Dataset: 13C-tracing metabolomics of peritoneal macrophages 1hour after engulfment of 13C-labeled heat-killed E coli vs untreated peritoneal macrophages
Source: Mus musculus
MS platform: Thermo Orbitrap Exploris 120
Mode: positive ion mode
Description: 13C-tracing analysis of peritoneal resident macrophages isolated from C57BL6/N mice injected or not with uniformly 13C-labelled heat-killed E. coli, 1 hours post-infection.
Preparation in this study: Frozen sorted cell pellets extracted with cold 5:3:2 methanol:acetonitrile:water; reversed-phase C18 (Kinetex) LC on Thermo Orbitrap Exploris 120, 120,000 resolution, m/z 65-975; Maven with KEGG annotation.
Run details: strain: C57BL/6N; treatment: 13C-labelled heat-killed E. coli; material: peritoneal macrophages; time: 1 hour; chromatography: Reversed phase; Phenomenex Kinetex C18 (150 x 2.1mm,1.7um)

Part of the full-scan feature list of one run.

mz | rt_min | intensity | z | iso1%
90.526 | 0.02 | 3.3e6 | - | -
98.512 | 0.04 | 1.2e7 | - | -
90.526 | 0.05 | 3.1e6 | - | -
90.526 | 0.06 | 3.3e6 | - | -
98.512 | 0.06 | 1.1e7 | - | -
98.512 | 0.07 | 1.1e7 | - | -
89.507 | 0.07 | 5.0e6 | - | -
98.512 | 0.11 | 9.7e6 | 1 | 0
89.507 | 0.11 | 4.8e6 | - | -
90.526 | 0.12 | 3.3e6 | - | -
90.526 | 0.12 | 3.4e6 | - | -
99.512 | 0.13 | 2.4e6 | - | -
89.507 | 0.14 | 4.2e6 | - | -
98.512 | 0.14 | 9.2e6 | - | -
89.507 | 0.18 | 4.2e6 | - | -
98.512 | 0.19 | 8.9e6 | - | -
90.526 | 0.23 | 3.3e6 | - | -
98.512 | 0.24 | 8.6e6 | - | -
89.507 | 0.26 | 4.1e6 | - | -
90.526 | 0.27 | 3.3e6 | - | -
98.512 | 0.30 | 8.5e6 | - | -
89.507 | 0.30 | 4.0e6 | - | -
158.961 | 0.31 | 2.4e6 | - | -
90.526 | 0.35 | 3.2e6 | - | -
110.020 | 0.35 | 1.8e6 | - | -
98.512 | 0.36 | 8.6e6 | - | -
89.507 | 0.37 | 3.8e6 | - | -
99.513 | 0.39 | 2.0e6 | - | -
99.512 | 0.40 | 2.1e6 | - | -
89.507 | 0.42 | 3.6e6 | - | -
98.512 | 0.45 | 8.6e6 | - | -
99.512 | 0.46 | 2.0e6 | - | -
98.512 | 0.47 | 7.9e6 | - | -
89.507 | 0.48 | 3.6e6 | - | -
98.512 | 0.49 | 7.9e6 | - | -
89.507 | 0.50 | 3.8e6 | - | -
158.961 | 0.50 | 2.7e6 | - | -
98.512 | 0.50 | 8.2e6 | - | -
90.526 | 0.52 | 3.2e6 | - | -
98.512 | 0.53 | 8.2e6 | 1 | 0
90.526 | 0.53 | 7.1e6 | - | -
89.507 | 0.53 | 4.2e6 | - | -
81.521 | 0.53 | 3.0e6 | - | -
81.521 | 0.54 | 8.4e6 | - | -
73.532 | 0.54 | 2.5e6 | - | -
94.045 | 0.54 | 2.3e6 | - | -
82.537 | 0.54 | 1.6e7 | - | -
79.018 | 0.54 | 7.1e6 | - | -
83.536 | 0.54 | 2.3e6 | - | -
90.526 | 0.55 | 4.0e7 | 1 | 0
81.521 | 0.55 | 1.7e7 | - | -
79.018 | 0.55 | 9.2e6 | - | -
73.532 | 0.55 | 7.1e6 | - | -
82.537 | 0.56 | 3.0e7 | 1 | 1
70.013 | 0.56 | 1.0e7 | - | -
73.532 | 0.56 | 8.3e6 | - | -
102.034 | 0.56 | 8.2e6 | - | -
125.986 | 0.56 | 7.7e6 | 1 | 2
151.035 | 0.56 | 4.6e6 | 1 | 5
99.531 | 0.56 | 4.6e6 | - | -
167.013 | 0.56 | 3.7e6 | 1 | 4
83.038 | 0.56 | 3.7e6 | - | -
91.028 | 0.56 | 3.1e6 | - | -
143.997 | 0.56 | 2.9e6 | 1 | 3
71.029 | 0.56 | 2.4e6 | - | -
128.019 | 0.56 | 1.9e6 | 1 | 3
88.023 | 0.56 | 1.7e6 | - | -
94.045 | 0.56 | 7.6e6 | - | -
98.512 | 0.56 | 6.1e6 | - | -
82.537 | 0.57 | 3.0e7 | 1 | 1
81.521 | 0.57 | 1.9e7 | - | -
79.018 | 0.57 | 1.2e7 | - | -
83.536 | 0.57 | 3.9e6 | - | -
83.038 | 0.57 | 3.3e6 | - | -
130.086 | 0.57 | 1.8e6 | - | -
141.959 | 0.57 | 1.6e6 | - | -
182.985 | 0.57 | 1.6e6 | - | -
147.113 | 0.57 | 1.1e7 | 1 | 7
133.097 | 0.57 | 3.7e6 | 1 | 6
188.176 | 0.57 | 1.6e6 | - | -
156.077 | 0.57 | 1.4e6 | 1 | 8
191.077 | 0.58 | 2.0e6 | 1 | 6
288.922 | 0.58 | 1.5e6 | - | -
220.935 | 0.58 | 1.4e6 | - | -
90.977 | 0.58 | 1.9e7 | 1 | 1
175.119 | 0.58 | 2.8e6 | 1 | 7
226.951 | 0.59 | 6.0e7 | 1 | 3
158.964 | 0.59 | 1.5e7 | - | -
430.914 | 0.59 | 1.4e7 | 1 | 6
362.926 | 0.59 | 1.4e7 | 1 | 6
498.901 | 0.59 | 1.0e7 | 1 | 7
566.889 | 0.59 | 8.2e6 | 1 | 8
634.876 | 0.59 | 7.9e6 | 1 | 9
702.864 | 0.59 | 6.8e6 | 1 | 12
294.939 | 0.59 | 5.7e6 | 1 | 4
770.851 | 0.59 | 5.3e6 | 1 | 14
838.839 | 0.59 | 3.9e6 | 1 | 12
786.825 | 0.59 | 2.4e6 | 1 | 22
906.826 | 0.59 | 2.2e6 | 1 | 14
189.160 | 0.59 | 2.1e6 | 1 | 10
710.851 | 0.59 | 1.8e6 | 1 | 16
854.813 | 0.59 | 1.7e6 | 1 | 23
668.870 | 0.59 | 1.6e6 | - | -
744.845 | 0.59 | 1.5e6 | 1 | 19
676.857 | 0.59 | 1.5e6 | 1 | 18
736.858 | 0.59 | 1.5e6 | 1 | 14
778.838 | 0.59 | 1.4e6 | - | -
90.977 | 0.59 | 2.3e7 | 1 | 1
242.925 | 0.59 | 1.4e7 | 1 | 4
446.888 | 0.59 | 5.2e6 | 1 | 7
378.900 | 0.59 | 5.0e6 | 1 | 5
514.875 | 0.59 | 3.4e6 | 1 | 8
650.850 | 0.59 | 3.0e6 | 1 | 10
718.838 | 0.59 | 3.0e6 | 1 | 12
582.863 | 0.59 | 2.8e6 | 1 | 9
310.913 | 0.59 | 2.7e6 | - | -
174.938 | 0.59 | 1.7e6 | - | -
144.063 | 0.60 | 1.4e6 | - | -
122.081 | 0.60 | 1.4e6 | - | -
351.057 | 0.60 | 1.3e6 | - | -
239.106 | 0.60 | 8.1e6 | 1 | 9
261.088 | 0.60 | 5.5e6 | 1 | 8
216.923 | 0.60 | 5.3e6 | - | -
283.070 | 0.60 | 3.0e6 | 1 | 8
218.920 | 0.60 | 1.8e6 | - | -
280.092 | 0.60 | 1.7e6 | - | -
147.076 | 0.61 | 4.0e6 | 1 | 5
80.948 | 0.61 | 3.6e6 | - | -
169.986 | 0.61 | 2.2e6 | - | -
134.045 | 0.61 | 1.9e6 | 1 | 14
169.058 | 0.61 | 1.4e6 | - | -
191.040 | 0.61 | 1.4e6 | - | -
104.071 | 0.61 | 3.0e6 | 1 | 11
258.110 | 0.61 | 2.9e6 | 1 | 7
184.073 | 0.61 | 2.1e6 | - | -
108.084 | 0.61 | 1.9e6 | - | -
148.004 | 0.61 | 1.5e6 | - | -
126.022 | 0.61 | 1.4e6 | - | -
162.112 | 0.62 | 3.8e7 | 1 | 8
148.060 | 0.62 | 6.2e6 | 1 | 15
164.930 | 0.62 | 2.0e6 | - | -
142.948 | 0.62 | 1.8e6 | - | -
122.027 | 0.62 | 3.4e6 | - | -
203.053 | 0.62 | 1.3e6 | 1 | 6
116.071 | 0.62 | 1.3e6 | - | -
132.077 | 0.63 | 1.4e7 | 1 | 5
121.088 | 0.63 | 2.5e6 | - | -
332.562 | 0.63 | 2.3e6 | 2 | 23
204.123 | 0.64 | 3.3e7 | 1 | 10
308.091 | 0.64 | 1.6e7 | 1 | 11
348.070 | 0.64 | 1.0e7 | 1 | 12
219.134 | 0.64 | 4.6e6 | 1 | 8
268.104 | 0.64 | 3.2e6 | 1 | 11
182.081 | 0.64 | 3.1e6 | 1 | 10
150.058 | 0.64 | 2.6e6 | 1 | 5
189.123 | 0.64 | 2.4e6 | 1 | 8
248.149 | 0.64 | 2.3e6 | 1 | 11
288.203 | 0.64 | 2.3e6 | - | -
330.073 | 0.64 | 2.2e6 | 1 | 12
123.103 | 0.64 | 2.1e6 | - | -
218.139 | 0.64 | 2.0e6 | 1 | 16
233.150 | 0.64 | 1.9e6 | 1 | 8
137.046 | 0.64 | 1.7e6 | - | -
253.118 | 0.64 | 1.6e6 | 1 | 10
246.145 | 0.64 | 1.6e6 | - | -
260.160 | 0.64 | 1.5e6 | - | -
364.065 | 0.64 | 1.5e6 | - | -
261.144 | 0.64 | 1.5e6 | 1 | 11
132.102 | 0.64 | 1.4e7 | 1 | 7
98.984 | 0.64 | 1.2e7 | - | -
166.086 | 0.64 | 2.9e6 | 1 | 8
138.122 | 0.64 | 2.9e6 | - | -
86.097 | 0.64 | 2.3e6 | - | -
203.139 | 0.64 | 1.9e6 | 1 | 9
123.055 | 0.64 | 1.4e6 | - | -
98.984 | 0.65 | 1.3e7 | - | -
98.984 | 0.66 | 1.0e7 | - | -
346.009 | 0.67 | 1.9e6 | - | -
98.512 | 0.69 | 4.1e6 | - | -
90.526 | 0.72 | 2.4e6 | - | -
89.507 | 0.72 | 2.2e6 | - | -
110.020 | 0.72 | 1.5e6 | - | -
89.507 | 0.74 | 3.0e6 | - | -
110.020 | 0.74 | 1.8e6 | - | -
90.526 | 0.74 | 3.1e6 | - | -
98.512 | 0.75 | 6.5e6 | - | -
98.984 | 0.76 | 1.6e6 | - | -
293.098 | 0.76 | 4.2e6 | 1 | 11
308.091 | 0.79 | 1.8e6 | 1 | 11
98.512 | 0.80 | 6.3e6 | - | -
98.512 | 0.81 | 6.6e6 | - | -
110.020 | 0.81 | 1.4e6 | - | -
98.512 | 0.82 | 6.5e6 | - | -
90.526 | 0.83 | 2.9e6 | - | -
132.102 | 0.84 | 2.9e6 | - | -
110.020 | 0.84 | 1.7e6 | - | -
90.526 | 0.85 | 2.9e6 | - | -
172.977 | 0.85 | 1.9e6 | 1 | 3
132.102 | 0.86 | 3.4e6 | 1 | 7
90.526 | 0.86 | 2.9e6 | - | -
